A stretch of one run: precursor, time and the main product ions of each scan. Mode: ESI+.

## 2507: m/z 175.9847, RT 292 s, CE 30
74.938, 21 / 84.961, 22 / 86.006, 27
88.022, 999 / 89.026, 40 / 114.957, 151
115.964, 82 / 116.972, 55 / 117.980, 129
130.033, 892 / 131.036, 52 / 132.967, 67
143.959, 25 / 161.009, 43 / 161.969, 38

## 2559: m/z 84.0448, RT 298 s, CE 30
55.055, 33 / 56.050, 201 / 71.953, 6
84.045, 999

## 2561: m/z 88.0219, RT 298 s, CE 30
56.050, 37 / 68.050, 24 / 69.071, 52
70.066, 999 / 72.999, 89

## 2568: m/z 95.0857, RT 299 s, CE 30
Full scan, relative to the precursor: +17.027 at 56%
55.055, 126 / 67.055, 928 / 75.916, 110
95.086, 999

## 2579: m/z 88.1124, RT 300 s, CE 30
56.051, 38 / 68.050, 22 / 70.066, 999
72.045, 32 / 72.999, 91

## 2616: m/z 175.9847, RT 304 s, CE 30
72.082, 27 / 74.938, 26 / 84.960, 21
86.006, 26 / 88.022, 999 / 89.026, 37
114.956, 171 / 115.964, 97 / 116.972, 78
117.980, 150 / 130.033, 851 / 131.036, 51
132.967, 70 / 133.975, 21 / 143.959, 35
159.047, 35 / 161.009, 50 / 161.969, 53

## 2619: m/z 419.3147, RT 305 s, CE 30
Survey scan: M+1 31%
57.071, 419 / 70.060, 51 / 71.086, 999
72.090, 25 / 85.102, 537 / 86.105, 21
149.023, 856 / 150.027, 31 / 167.033, 33
202.108, 23

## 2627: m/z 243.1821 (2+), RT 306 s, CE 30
57.071, 62 / 58.066, 42 / 62.061, 220
64.863, 44 / 70.888, 90 / 80.780, 46
81.071, 56 / 95.086, 77 / 102.091, 999
109.101, 71 / 118.239, 44 / 123.117, 438
127.170, 48 / 130.943, 46 / 182.421, 45
229.926, 86 / 243.186, 615 / 302.195, 897
303.199, 160 / 424.303, 144 / 425.308, 60
470.427, 45

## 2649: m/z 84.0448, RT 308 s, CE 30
55.055, 31 / 56.050, 190 / 56.966, 9
71.952, 6 / 84.045, 999

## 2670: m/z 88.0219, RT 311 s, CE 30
56.050, 35 / 69.071, 42 / 70.066, 999
72.999, 78

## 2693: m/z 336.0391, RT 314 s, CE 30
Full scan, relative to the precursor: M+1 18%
50.976, 46 / 55.935, 53 / 116.070, 57
130.065, 999 / 131.073, 61 / 181.175, 50
216.982, 85 / 218.013, 77 / 237.010, 80
238.013, 49 / 258.008, 90 / 264.019, 174

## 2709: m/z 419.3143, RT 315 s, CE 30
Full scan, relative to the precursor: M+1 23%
57.071, 418 / 71.086, 999 / 72.089, 28
85.102, 537 / 127.148, 20 / 149.023, 796
150.026, 32 / 167.033, 28 / 188.071, 27

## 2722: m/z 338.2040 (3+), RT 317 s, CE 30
71.345, 178 / 86.097, 564 / 98.061, 179
112.087, 189 / 115.087, 150 / 116.071, 145
175.118, 768 / 190.053, 254 / 194.102, 162
213.650, 253 / 270.192, 156 / 332.529, 127
332.863, 137 / 338.208, 999 / 387.195, 501
409.264, 338 / 419.748, 308 / 420.246, 171
428.757, 459 / 429.254, 155 / 474.234, 233
522.355, 165

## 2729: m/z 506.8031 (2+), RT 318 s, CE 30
70.622, 114 / 88.076, 123 / 115.087, 110
136.062, 272 / 175.118, 952 / 419.749, 226
428.748, 89 / 467.777, 89 / 468.276, 163
476.791, 250 / 477.285, 152 / 485.795, 319
486.291, 206 / 489.287, 307 / 489.782, 292
497.802, 999 / 498.297, 819 / 498.795, 288
506.802, 200 / 821.448, 145 / 838.485, 239
839.469, 80

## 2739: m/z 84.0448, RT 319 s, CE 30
55.055, 33 / 56.050, 218 / 56.966, 6
71.952, 6 / 84.045, 999

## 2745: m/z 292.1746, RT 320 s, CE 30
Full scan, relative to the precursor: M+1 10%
55.848, 471 / 62.828, 543 / 71.137, 999
71.409, 486 / 74.812, 474 / 85.194, 484
85.625, 455 / 87.449, 474 / 101.687, 476
149.025, 791 / 234.388, 515 / 234.882, 757
247.179, 781

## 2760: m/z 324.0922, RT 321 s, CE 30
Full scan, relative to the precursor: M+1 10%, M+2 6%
61.012, 260 / 75.027, 29 / 103.021, 57
113.041, 36 / 136.063, 61 / 141.036, 27
161.044, 27 / 188.041, 155 / 189.038, 999
190.041, 32 / 238.076, 33 / 324.095, 71

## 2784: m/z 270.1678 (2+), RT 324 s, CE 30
57.071, 183 / 69.071, 213 / 70.066, 999
71.086, 125 / 72.839, 94 / 83.086, 190
97.102, 174 / 103.039, 169 / 127.087, 634
133.087, 163 / 136.061, 91 / 155.082, 153
207.121, 143 / 216.546, 85 / 241.659, 258
253.164, 194 / 256.903, 101 / 272.174, 83
288.202, 103 / 310.680, 79 / 385.254, 696
386.260, 154

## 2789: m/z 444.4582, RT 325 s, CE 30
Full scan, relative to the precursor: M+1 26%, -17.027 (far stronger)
57.071, 219 / 71.086, 279 / 75.026, 192
85.102, 167 / 107.980, 115 / 117.074, 228
152.057, 999 / 175.118, 289 / 283.282, 273
301.290, 478 / 303.004, 273 / 315.307, 190
357.354, 361

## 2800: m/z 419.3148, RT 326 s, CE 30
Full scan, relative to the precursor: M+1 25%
57.071, 465 / 71.086, 999 / 71.880, 21
72.090, 25 / 85.102, 544 / 127.148, 22
149.023, 868 / 150.027, 27 / 167.035, 42

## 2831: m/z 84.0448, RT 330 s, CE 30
55.055, 27 / 56.050, 217 / 71.006, 12
71.952, 14 / 84.045, 999

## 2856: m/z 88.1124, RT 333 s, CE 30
56.050, 46 / 68.050, 28 / 69.071, 27
70.066, 999 / 72.045, 39 / 72.999, 85

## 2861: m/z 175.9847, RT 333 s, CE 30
74.938, 36 / 84.961, 29 / 86.006, 27
88.022, 999 / 89.026, 41 / 114.956, 228
115.964, 117 / 116.972, 90 / 117.980, 175
130.033, 861 / 131.036, 59 / 132.967, 82
133.975, 21 / 143.959, 35 / 161.009, 65
161.969, 50

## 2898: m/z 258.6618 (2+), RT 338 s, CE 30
58.066, 44 / 84.081, 47 / 120.081, 999
121.085, 90 / 153.613, 53 / 166.088, 145
167.088, 33 / 223.098, 37 / 227.148, 39
229.926, 48 / 235.659, 255 / 236.161, 82
240.170, 63 / 250.150, 158 / 250.650, 65
258.662, 203 / 306.215, 156 / 334.214, 123
351.238, 223 / 352.239, 37 / 369.247, 363
370.251, 79

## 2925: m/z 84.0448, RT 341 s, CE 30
55.055, 27 / 56.050, 188 / 56.966, 6
71.952, 8 / 84.045, 999

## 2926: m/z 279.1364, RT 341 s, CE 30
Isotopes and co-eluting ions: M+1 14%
57.070, 25 / 74.025, 79 / 75.027, 66
86.097, 344 / 130.049, 123 / 149.023, 156
166.052, 999 / 180.101, 76 / 215.138, 345
223.076, 37 / 226.894, 32 / 236.879, 29
279.136, 128

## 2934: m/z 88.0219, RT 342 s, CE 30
56.050, 41 / 68.050, 23 / 69.071, 50
70.066, 999 / 72.999, 61

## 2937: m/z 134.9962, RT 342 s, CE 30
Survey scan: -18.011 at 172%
79.055, 182 / 84.960, 999 / 106.075, 70
107.050, 463

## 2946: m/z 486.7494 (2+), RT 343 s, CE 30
70.066, 151 / 72.082, 998 / 86.097, 160
102.055, 311 / 166.087, 137 / 173.092, 290
185.093, 166 / 201.087, 268 / 203.104, 240
249.092, 177 / 267.101, 154 / 290.170, 274
339.706, 560 / 399.205, 184 / 404.230, 216
470.272, 333 / 579.339, 137 / 607.333, 999
608.328, 246 / 678.404, 285 / 706.391, 260
708.407, 142

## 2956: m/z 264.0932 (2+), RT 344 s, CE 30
70.066, 574 / 71.287, 196 / 76.040, 231
84.045, 628 / 86.097, 361 / 98.061, 122
103.055, 290 / 127.076, 133 / 130.050, 299
131.049, 363 / 145.086, 181 / 146.096, 634
162.022, 275 / 169.085, 461 / 177.129, 121
179.050, 366 / 183.100, 171 / 192.102, 999
193.106, 169 / 209.574, 338 / 233.060, 226
241.090, 114

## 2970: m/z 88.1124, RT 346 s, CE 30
56.050, 36 / 69.071, 20 / 70.066, 999
72.045, 29 / 72.999, 81

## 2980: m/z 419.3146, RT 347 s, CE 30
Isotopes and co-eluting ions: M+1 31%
57.071, 453 / 71.086, 999 / 72.089, 31
85.102, 538 / 149.023, 870 / 150.026, 26
167.033, 28

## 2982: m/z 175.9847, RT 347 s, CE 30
74.938, 29 / 84.960, 28 / 86.006, 27
88.022, 999 / 89.026, 37 / 114.957, 204
115.964, 112 / 116.972, 74 / 117.980, 177
130.033, 884 / 131.036, 55 / 132.967, 72
133.975, 21 / 143.959, 39 / 161.009, 60
161.969, 50

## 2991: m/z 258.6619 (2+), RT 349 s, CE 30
57.071, 118 / 58.066, 131 / 70.757, 164
88.076, 141 / 107.086, 88 / 114.092, 136
120.081, 999 / 153.092, 90 / 166.087, 182
195.102, 147 / 227.148, 108 / 229.930, 91
235.658, 317 / 240.173, 99 / 250.150, 109
258.662, 169 / 306.216, 126 / 334.215, 101
351.238, 222 / 352.246, 86 / 369.247, 422
430.327, 87

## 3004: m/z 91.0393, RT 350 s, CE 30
59.031, 185 / 70.066, 91 / 70.888, 192
72.082, 999 / 73.046, 71 / 84.888, 63
87.949, 70

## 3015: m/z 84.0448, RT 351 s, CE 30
55.055, 40 / 56.050, 201 / 67.055, 5
71.952, 11 / 84.045, 999

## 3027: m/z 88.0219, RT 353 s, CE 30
56.050, 41 / 68.050, 22 / 69.071, 41
70.066, 999 / 72.999, 85

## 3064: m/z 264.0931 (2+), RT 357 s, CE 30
76.023, 270 / 84.045, 438 / 86.097, 101
103.055, 164 / 107.050, 93 / 120.081, 133
130.049, 228 / 131.050, 205 / 145.086, 120
146.096, 648 / 158.063, 103 / 162.022, 238
169.087, 300 / 179.049, 295 / 183.103, 133
192.102, 999 / 193.106, 125 / 209.575, 281
232.578, 204 / 233.060, 177 / 291.063, 96
308.089, 109

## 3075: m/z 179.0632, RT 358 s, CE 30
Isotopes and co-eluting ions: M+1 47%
58.066, 12 / 72.938, 11 / 88.022, 36
90.948, 17 / 103.940, 9 / 105.034, 313
105.935, 9 / 116.952, 30 / 117.959, 22
118.942, 23 / 119.975, 26 / 120.081, 12
132.959, 17 / 133.065, 16 / 134.961, 11
136.953, 12 / 143.070, 8 / 147.966, 13
150.969, 15 / 161.097, 14 / 163.966, 8
179.063, 999

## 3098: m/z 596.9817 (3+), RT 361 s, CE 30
129.102, 435 / 130.106, 122 / 133.868, 120
136.061, 408 / 171.113, 178 / 187.145, 999
438.206, 150 / 525.608, 195 / 648.337, 191
688.864, 223 / 689.361, 171 / 739.376, 145
744.359, 144 / 788.404, 144 / 905.452, 198
1119.586, 185 / 1248.615, 194

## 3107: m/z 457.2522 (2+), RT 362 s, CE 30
70.066, 113 / 71.086, 59 / 71.624, 84
72.082, 150 / 84.045, 93 / 86.097, 999
102.055, 96 / 129.102, 185 / 183.112, 416
201.123, 418 / 202.127, 60 / 211.108, 57
218.114, 64 / 226.119, 193 / 298.141, 154
315.164, 749 / 316.169, 72 / 443.260, 129
570.294, 55 / 572.301, 161 / 573.302, 54
685.379, 102

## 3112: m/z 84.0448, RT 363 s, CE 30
55.055, 43 / 56.050, 200 / 71.952, 11
84.045, 999

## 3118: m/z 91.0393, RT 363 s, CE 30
59.031, 192 / 65.039, 98 / 70.066, 130
72.082, 999 / 73.085, 82 / 77.041, 93

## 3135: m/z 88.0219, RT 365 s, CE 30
56.050, 38 / 69.071, 54 / 70.066, 999
72.999, 76

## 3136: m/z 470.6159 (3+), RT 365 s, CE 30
97.735, 241 / 128.538, 137 / 129.102, 999
136.076, 312 / 157.134, 604 / 161.910, 136
165.055, 382 / 173.129, 194 / 175.718, 137
182.082, 508 / 185.129, 296 / 187.144, 352
269.112, 431 / 282.438, 159 / 298.038, 177
391.254, 152 / 413.809, 156 / 452.666, 143
553.186, 206 / 648.870, 200 / 715.451, 156

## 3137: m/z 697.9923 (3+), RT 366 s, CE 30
157.096, 719 / 225.161, 724 / 242.148, 830
266.127, 867 / 493.250, 635 / 663.358, 999
838.386, 752 / 914.354, 780 / 985.372, 895
1706.154, 762

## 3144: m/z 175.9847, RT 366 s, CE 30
72.938, 20 / 74.938, 48 / 84.960, 47
86.007, 26 / 88.022, 999 / 89.026, 36
114.957, 268 / 115.964, 175 / 116.972, 128
117.980, 248 / 130.033, 884 / 131.036, 64
132.967, 109 / 133.975, 33 / 143.959, 59
161.009, 59 / 161.969, 76

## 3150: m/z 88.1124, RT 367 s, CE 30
56.050, 40 / 68.050, 28 / 70.066, 999
71.069, 23 / 72.045, 40 / 72.999, 91

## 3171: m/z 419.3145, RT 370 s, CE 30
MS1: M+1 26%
57.071, 413 / 71.086, 999 / 85.102, 493
149.023, 796 / 150.027, 31 / 167.033, 27
196.059, 25

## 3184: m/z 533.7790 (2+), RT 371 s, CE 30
74.061, 242 / 84.081, 458 / 87.056, 259
129.102, 118 / 136.076, 999 / 137.080, 100
141.066, 77 / 159.078, 79 / 165.055, 276
182.080, 356 / 216.097, 189 / 237.086, 93
262.069, 119 / 279.096, 166 / 296.125, 91
315.164, 146 / 443.260, 156 / 514.330, 93
542.334, 202 / 613.369, 154 / 670.398, 81
753.417, 83

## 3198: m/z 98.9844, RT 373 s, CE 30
55.055, 11 / 57.034, 8 / 58.029, 11
69.058, 6 / 70.066, 8 / 71.050, 24
81.071, 9 / 83.086, 14 / 98.985, 999

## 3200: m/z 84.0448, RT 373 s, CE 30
53.003, 9 / 55.055, 134 / 56.050, 194
56.966, 5 / 57.070, 9 / 71.071, 16
84.045, 999

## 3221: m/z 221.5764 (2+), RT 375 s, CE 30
58.066, 33 / 72.070, 34 / 84.045, 193
95.086, 47 / 102.055, 92 / 120.045, 93
130.049, 295 / 148.051, 999 / 148.551, 130
161.097, 153 / 161.961, 40 / 176.143, 74
177.127, 49 / 178.124, 83 / 187.060, 30
193.160, 35 / 204.137, 39 / 241.873, 28
295.093, 487 / 296.096, 52 / 313.105, 129
336.410, 28

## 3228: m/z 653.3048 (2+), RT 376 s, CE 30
102.055, 280 / 130.050, 131 / 148.060, 362
185.056, 119 / 203.066, 95 / 215.102, 123
217.082, 113 / 228.050, 111 / 245.076, 335
263.085, 478 / 571.343, 91 / 686.371, 354
815.417, 317 / 816.417, 101 / 916.466, 310
917.457, 110 / 944.457, 999 / 945.448, 347
1015.541, 294 / 1016.516, 123 / 1043.523, 160
1158.574, 101

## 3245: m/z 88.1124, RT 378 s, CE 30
56.050, 44 / 68.050, 26 / 69.071, 24
70.066, 999 / 71.069, 25 / 72.045, 36
72.999, 92

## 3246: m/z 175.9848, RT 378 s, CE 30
74.939, 35 / 84.960, 48 / 86.006, 29
88.022, 999 / 89.025, 31 / 94.066, 21
98.960, 25 / 114.956, 230 / 115.965, 145
116.972, 102 / 117.980, 210 / 130.033, 801
131.036, 57 / 132.967, 101 / 133.975, 24
134.097, 22 / 143.959, 46 / 161.009, 54
161.969, 51

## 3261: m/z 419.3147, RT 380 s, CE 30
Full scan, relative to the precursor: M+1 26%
57.071, 437 / 71.086, 999 / 72.090, 23
85.102, 532 / 149.023, 821 / 150.027, 51
167.035, 27

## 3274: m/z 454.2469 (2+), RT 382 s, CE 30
69.071, 55 / 84.081, 61 / 86.097, 999
87.100, 38 / 129.102, 314 / 136.076, 520
204.134, 171 / 242.187, 55 / 244.093, 182
249.158, 236 / 277.156, 33 / 278.112, 75
315.132, 243 / 316.132, 33 / 317.217, 54
388.256, 45 / 407.159, 64 / 428.218, 37
461.170, 42 / 478.197, 62 / 631.348, 65
794.405, 46

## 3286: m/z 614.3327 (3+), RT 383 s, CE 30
129.101, 80 / 136.061, 111 / 189.050, 67
199.181, 131 / 214.035, 65 / 231.061, 123
248.088, 75 / 267.242, 68 / 380.155, 62
570.849, 95 / 571.821, 298 / 572.327, 157
628.363, 212 / 648.901, 141 / 676.397, 154
684.899, 999 / 685.411, 806 / 685.907, 213
733.425, 157 / 783.473, 144 / 797.468, 225
797.960, 143

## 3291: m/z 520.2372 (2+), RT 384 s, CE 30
72.542, 206 / 75.490, 188 / 77.341, 159
82.855, 157 / 86.097, 851 / 136.076, 333
173.057, 188 / 177.086, 999 / 187.079, 162
191.244, 165 / 257.745, 171 / 258.437, 156
524.786, 192 / 610.154, 185 / 733.049, 170

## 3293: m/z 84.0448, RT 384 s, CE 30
55.055, 42 / 56.050, 218 / 62.014, 6
71.952, 12 / 84.045, 999

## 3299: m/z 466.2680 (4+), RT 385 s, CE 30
129.103, 999 / 130.086, 342 / 213.203, 134
265.564, 130 / 372.327, 134 / 406.926, 144
479.597, 161 / 507.289, 163 / 539.644, 166
573.328, 222 / 573.823, 180 / 622.356, 160
687.391, 362 / 687.887, 156 / 695.896, 280
791.479, 170 / 795.464, 174 / 864.225, 155
1429.586, 175

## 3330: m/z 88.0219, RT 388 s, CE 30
56.050, 32 / 68.050, 21 / 69.071, 56
70.066, 999 / 72.999, 89

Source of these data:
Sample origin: Homo sapiens
Mass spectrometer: Agilent 6545 QTOF
Material: breast cancer cells
Strain: MDA-MB-231
Genotype: control (empty vector)
Extract: 80% methanol
Sample: chromatography: Reversed phase; Agilent InfityLab Poroshell 120 SB-C18 (100 x 2.1mm, 2.7um)
Study: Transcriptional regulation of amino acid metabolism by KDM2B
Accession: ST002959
